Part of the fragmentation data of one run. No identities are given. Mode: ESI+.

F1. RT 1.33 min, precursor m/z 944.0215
strong (>30%): 175.0348 81.0615 280.2266 534.8536 306.8041 518.1318 279.1815 794.7153 303.0335
medium (5-30%): 405.9127 170.9437

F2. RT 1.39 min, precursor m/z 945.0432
strong (>30%): 268.0624 769.9362 198.0916 373.9856 387.8711 791.9033 625.6939 714.8051 918.7579 736.0685 873.7020
medium (5-30%): 359.9906 268.1700 911.9060 701.0670

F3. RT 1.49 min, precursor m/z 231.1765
strong (>30%): 128.9491 144.9540 131.9928 216.0987 206.0206 98.0629 154.9889 113.0618 158.8329 188.9669 189.1256 126.0905 213.1192 162.9729 229.1599 141.9578 212.9797 151.0647

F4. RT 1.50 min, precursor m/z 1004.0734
strong (>30%): 943.9852 828.8784
medium (5-30%): 944.9589 980.6938 862.9579 872.3079 926.7313 807.3901 659.8491 814.4231 884.3576 949.2646 602.7742 943.8703 945.0074 632.9226 686.4029 948.9458

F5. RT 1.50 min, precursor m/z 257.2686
strong (>30%): 239.1469 164.9223 255.2285 196.9643 240.0999 138.1284 171.1340 248.1689 254.9933 98.9617 238.2256 238.9972 99.0448 240.1431 227.9263
medium (5-30%): 225.2751

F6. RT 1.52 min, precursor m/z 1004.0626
strong (>30%): 943.9880 612.8721 821.5441 440.0131 1002.4335 436.7505 502.9301 780.2807 713.9647
medium (5-30%): 946.0244 757.0139 945.0049 837.9507 945.8284 881.2892 1001.0162 939.2786 935.8905

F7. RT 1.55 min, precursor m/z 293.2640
strong (>30%): 160.1314 161.1363
medium (5-30%): 123.0453 134.1209 291.1931 177.0499 291.1422 146.0583 207.0651 115.0542 179.0602 261.1187 113.0915 165.0604 182.0526 273.2156 118.8802 139.0364

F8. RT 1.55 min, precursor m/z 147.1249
strong (>30%): 120.1093 137.1059 112.1032 105.0350 103.0033

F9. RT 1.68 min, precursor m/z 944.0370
strong (>30%): 757.2107 928.0527 385.0737 751.4278 797.4346 812.8735 352.0673 852.8621 857.1334 799.9262 828.5292 682.4149 754.1143 319.9698 717.9743 211.0903 491.9135
medium (5-30%): 97.0938

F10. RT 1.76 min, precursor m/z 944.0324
strong (>30%): 277.1039 638.2047 923.6426 489.1270 584.6523 942.0966 872.3996 410.8273 891.8646 381.9901 506.0222 209.0708 736.2830
medium (5-30%): 170.1355 76.1013 203.9403 736.0778

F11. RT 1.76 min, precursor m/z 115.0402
strong (>30%): 98.9536 115.0382

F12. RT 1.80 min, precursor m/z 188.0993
strong (>30%): 149.9709 168.8764 115.0768 147.9669 113.9714 145.0522 168.9658 171.0920 143.1030 127.1115 146.0581 172.8487 116.9610 157.9887 175.0641 186.1080 151.0671 123.1203

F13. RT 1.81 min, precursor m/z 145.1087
strong (>30%): 129.1118 111.1024 106.0122 97.0878 103.0719 125.0579 125.0913
medium (5-30%): 125.9720 127.0689

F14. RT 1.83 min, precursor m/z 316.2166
strong (>30%): 167.0012 123.1223 137.0590 163.0336 114.0839 95.0803 171.9991 106.9917 256.2274 117.0168 185.0829 296.2883 300.0788 172.9714 260.1414 299.2829 199.0587
medium (5-30%): 179.9878

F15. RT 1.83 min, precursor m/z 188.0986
strong (>30%): 171.0921 155.0753 144.9561 97.9662 146.9035 164.0567 168.9771 186.0697 104.0503 139.9939 149.9633 146.0676 155.0283 151.9414
medium (5-30%): 104.1018 159.0484

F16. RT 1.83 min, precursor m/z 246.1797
strong (>30%): 133.1039 175.0691 203.0942 121.0750 185.0856 191.1148 205.0017 230.0943

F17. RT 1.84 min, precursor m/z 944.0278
strong (>30%): 116.1508 822.9917 791.8119 665.8222 535.7607 279.9269 521.0306 819.9059 933.2843 884.9717 604.8221
medium (5-30%): 181.1939

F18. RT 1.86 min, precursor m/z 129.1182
strong (>30%): 102.0137

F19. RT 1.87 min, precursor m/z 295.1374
strong (>30%): 160.1332
medium (5-30%): 293.2405 183.0554 219.2138 120.0791 161.1256 252.0779 178.9615 109.1081 103.9324 121.0817 141.1219 293.1045 136.0824 257.2449 249.0819 179.1799 232.0701

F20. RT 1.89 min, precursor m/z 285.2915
strong (>30%): 223.0942 283.1586 269.1809 153.9845 146.1039 135.0258 225.1021 239.0186 185.1291 148.0250 184.0719 203.0320 157.1069 225.2271 265.2510 193.9953
medium (5-30%): 283.0023 236.1566

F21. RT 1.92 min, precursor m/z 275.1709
strong (>30%): 257.1490 202.0848 111.0771 233.9536 159.0887 241.1401 257.2462 163.9830 244.0258 251.1308 195.9906 258.2002 273.0640 137.0266 154.9789 200.1273 114.0989 150.0854

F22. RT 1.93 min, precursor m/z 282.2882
strong (>30%): 265.2526 223.0895 237.0701 219.1283 225.1129 265.1084 197.1094 203.0377 224.1115 231.2522 221.0207 244.0445 131.0023 190.9334 240.1583 246.8756 101.0133 195.1195

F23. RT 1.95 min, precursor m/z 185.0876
strong (>30%): 165.0891 183.0996 145.9283 141.9582 145.9586 153.0524 111.0436 167.0580 155.0334 167.1017 183.1415 185.0858 141.0628 123.0761 112.9518 167.0760 131.0023 163.9320

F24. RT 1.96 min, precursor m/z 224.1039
strong (>30%): 156.9722 222.1109 100.8833 136.9800 135.0027 141.9506 113.9650 173.8496 130.9978 222.1554 209.0739
medium (5-30%): 120.1026

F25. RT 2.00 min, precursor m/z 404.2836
strong (>30%): 151.0354 158.9734 303.0795 167.8436 115.0299 310.9774 223.1266 352.1681 111.0353 343.1204 387.2715 402.1931 312.0276 361.1241 179.0575 347.0923 229.1207 207.0588

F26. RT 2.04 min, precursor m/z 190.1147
strong (>30%): 144.1003
medium (5-30%): 181.0201 170.9959 142.0929 170.9725 172.1038 145.0210 145.1001 115.9602 127.9475 143.9111 175.0930

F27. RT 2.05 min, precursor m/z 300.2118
strong (>30%): 283.1731 137.0591 181.0426 172.0463 268.0719 253.0805 287.0947 298.1688 212.0831 122.0428 247.1071
medium (5-30%): 285.1020 257.2422 197.1207 284.1853 155.0681 281.1005 126.9410

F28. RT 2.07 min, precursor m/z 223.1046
strong (>30%): 205.0303 180.1107 180.0680 191.1204 141.9527 137.0195 169.9824 205.1044 149.1165 184.9206 207.1330 130.9977 97.9623
medium (5-30%): 150.9301

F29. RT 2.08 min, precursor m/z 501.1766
strong (>30%): 137.0603 255.1266 388.1450 299.1461 268.1207 345.8511 190.1038 427.7836 499.1514 303.2314 499.2318 249.0693 408.9299 224.9942 428.1541 454.9656 209.0508 183.0607

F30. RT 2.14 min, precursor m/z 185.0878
strong (>30%): 159.9734 97.9702 153.0513 152.0322 139.0344 115.9643 170.0524 111.0406 95.0105 138.0253 113.9564 157.8785 143.8752 107.0823 154.0607 183.1055 155.0283 97.0308

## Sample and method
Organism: Homo sapiens
Acquired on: maXis
Preparation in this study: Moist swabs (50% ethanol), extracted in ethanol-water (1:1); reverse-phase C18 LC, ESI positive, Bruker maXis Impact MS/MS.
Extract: ethanol-water (1:1)
Clinical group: healthy
Material: skin swab
Method: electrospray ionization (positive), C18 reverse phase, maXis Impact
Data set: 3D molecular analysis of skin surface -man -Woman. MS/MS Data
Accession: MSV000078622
